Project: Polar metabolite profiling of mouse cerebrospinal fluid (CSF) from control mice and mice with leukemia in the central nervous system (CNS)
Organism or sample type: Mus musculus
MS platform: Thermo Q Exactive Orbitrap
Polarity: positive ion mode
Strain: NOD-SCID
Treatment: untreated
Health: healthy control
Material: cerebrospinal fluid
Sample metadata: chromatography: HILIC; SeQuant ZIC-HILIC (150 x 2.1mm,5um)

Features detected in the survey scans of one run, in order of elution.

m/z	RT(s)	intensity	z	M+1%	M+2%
215.139	425	2.0e5	-	-	-
145.097	425	1.7e5	-	-	-
267.133	427	2.6e6	1	14	-
198.087	427	2.3e6	-	-	-
332.144	427	3.3e5	-	-	-
349.140	427	3.3e5	-	-	-
160.181	427	3.0e5	-	-	-
112.095	427	2.7e5	-	-	-
119.060	427	2.0e5	-	-	-
180.113	429	1.9e6	-	-	-
393.168	429	1.4e6	-	-	-
310.112	429	1.3e6	-	-	-
200.103	429	5.1e5	-	-	-
168.069	429	4.9e5	-	-	-
251.150	429	4.5e5	-	-	-
241.117	429	3.6e5	-	-	-
544.047	429	3.6e5	-	-	-
158.092	429	3.4e5	-	-	-
413.140	429	3.3e5	-	-	-
262.111	429	3.3e5	-	-	-
210.123	429	3.0e5	-	-	-
326.070	429	3.0e5	-	-	-
238.092	429	2.9e5	-	-	-
224.039	429	2.8e5	-	-	-
220.117	429	2.6e5	-	-	-
238.118	429	2.1e5	-	-	-
330.118	429	2.0e5	-	-	-
124.087	430	2.4e6	-	-	-
211.069	430	1.8e6	-	-	-
288.107	430	1.2e6	-	-	-
165.102	430	3.5e5	-	-	-
137.071	432	2.5e6	-	-	-
234.144	432	2.5e6	-	-	-
198.076	432	2.3e6	-	-	-
180.065	432	2.0e6	-	-	-
362.144	432	1.9e6	-	-	-
559.997	432	1.8e6	-	-	-
205.118	432	1.7e6	-	-	-
368.127	432	1.7e6	-	-	-
129.066	432	1.6e6	-	-	-
